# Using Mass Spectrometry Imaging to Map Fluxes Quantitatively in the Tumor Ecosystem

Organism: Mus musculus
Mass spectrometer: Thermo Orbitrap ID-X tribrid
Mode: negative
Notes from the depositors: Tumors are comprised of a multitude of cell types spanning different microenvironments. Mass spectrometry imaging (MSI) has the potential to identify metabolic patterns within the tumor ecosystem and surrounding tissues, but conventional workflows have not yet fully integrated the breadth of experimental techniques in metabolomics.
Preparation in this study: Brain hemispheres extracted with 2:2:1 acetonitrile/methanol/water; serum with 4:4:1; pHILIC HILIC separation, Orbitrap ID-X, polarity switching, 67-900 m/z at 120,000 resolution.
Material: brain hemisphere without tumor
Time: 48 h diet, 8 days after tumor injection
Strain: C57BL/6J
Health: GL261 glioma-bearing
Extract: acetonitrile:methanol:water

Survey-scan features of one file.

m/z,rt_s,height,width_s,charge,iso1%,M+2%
83.025,561,6.9e3,8,-,-,-
123.902,561,6.6e3,10,-,-,-
75.962,561,4.7e3,10,-,-,-
98.025,561,4.5e3,55,-,-,-
724.825,561,3.0e3,13,-,-,-
148.040,561,2.9e3,56,-,-,-
93.009,561,2.0e3,17,-,-,-
234.920,562,6.0e3,30,-,-,-
230.914,562,4.2e3,33,-,-,-
326.846,562,3.1e3,27,-,-,-
80.965,562,3.0e3,57,-,-,-
231.015,562,2.5e3,12,-,-,-
702.849,562,2.1e3,23,-,-,-
142.051,562,2.1e3,52,-,-,-
129.019,562,1.7e3,12,-,-,-
93.001,564,2.9e4,29,-,-,-
172.958,564,2.4e3,23,-,-,-
107.934,564,2.3e3,25,-,-,-
96.960,566,5.5e3,10,-,-,-
174.987,566,2.3e3,17,-,-,-
83.025,568,5.4e3,12,-,-,-
549.850,568,5.0e3,52,-,-,-
93.019,568,4.8e3,23,-,-,-
91.040,568,3.2e3,15,-,-,-
461.868,568,2.5e3,15,-,-,-
434.834,568,2.0e3,21,-,-,-
175.960,570,8.9e3,23,-,-,-
91.031,570,5.8e3,17,-,-,-
75.009,570,3.5e3,25,-,-,-
666.856,570,2.3e3,52,-,-,-
93.035,570,1.8e3,42,-,-,-
174.988,572,1.5e4,8,-,-,-
197.040,572,5.3e3,17,-,-,-
144.975,572,3.3e3,35,-,-,-
726.793,572,3.2e3,23,-,-,-
195.906,572,2.6e3,38,-,-,-
117.019,572,2.4e3,35,-,-,-
173.495,574,5.4e3,39,-,-,-
275.882,574,4.1e3,82,-,-,-
121.029,574,3.0e3,46,-,-,-
74.025,574,2.6e3,8,-,-,-
103.039,576,3.3e4,35,-,-,-
194.906,576,2.4e4,19,-,-,-
350.914,576,1.5e4,19,-,-,-
452.845,576,1.8e3,14,-,-,-
82.030,578,1.9e3,35,-,-,-
572.812,580,5.5e3,33,-,-,-
724.833,580,4.1e3,52,-,-,-
80.965,580,2.8e3,16,-,-,-
482.844,580,2.1e3,29,-,-,-
93.001,582,3.1e4,14,-,-,-
92.022,582,7.1e3,25,-,-,-
75.962,582,4.5e3,21,-,-,-
98.025,582,4.1e3,14,-,-,-
560.839,582,3.1e3,27,-,-,-
179.056,582,2.0e3,25,-,-,-
538.858,582,1.9e3,27,-,-,-
112.937,584,1.3e4,8,-,-,-
83.025,584,5.8e3,14,-,-,-
90.971,584,4.1e3,8,-,-,-
88.988,584,3.9e3,8,-,-,-
154.947,584,3.0e3,19,-,-,-
286.057,584,2.5e3,12,-,-,-
480.032,584,2.1e3,10,-,-,-
77.970,584,2.0e3,33,-,-,-
133.014,586,7.8e3,14,-,-,-
123.902,586,7.4e3,8,-,-,-
100.986,586,5.8e3,23,-,-,-
93.019,586,4.5e3,27,-,-,-
96.009,586,2.2e3,25,-,-,-
233.030,586,1.8e3,14,-,-,-
125.899,588,2.5e3,43,-,-,-
350.914,590,1.5e4,16,-,-,-
328.089,590,7.3e3,12,-,-,-
311.082,590,2.4e3,12,-,-,-
502.047,590,1.8e3,12,-,-,-
327.840,590,1.7e3,47,-,-,-
320.062,592,1.8e4,10,1,15,-
133.014,592,9.9e3,33,-,-,-
496.027,592,8.1e3,12,1,12,-
329.093,592,7.4e3,12,-,-,-
302.052,592,7.2e3,12,-,-,-
330.096,592,6.9e3,10,-,-,-
327.086,592,5.9e3,12,-,-,-
326.082,592,5.8e3,10,-,-,-
331.099,592,4.1e3,10,-,-,-
98.025,592,4.1e3,27,-,-,-
325.079,592,3.9e3,12,-,-,-
505.057,592,3.4e3,10,-,-,-
310.079,592,3.3e3,10,-,-,-
309.075,592,2.7e3,10,-,-,-
102.056,592,2.7e3,16,-,-,-
506.059,592,2.7e3,10,-,-,-
726.797,592,2.6e3,29,-,-,-
503.051,592,2.4e3,10,-,-,-
324.076,592,2.3e3,10,-,-,-
312.085,592,2.3e3,10,-,-,-
501.045,592,1.9e3,10,-,-,-
308.072,592,1.8e3,10,-,-,-
116.035,593,2.4e3,37,-,-,-
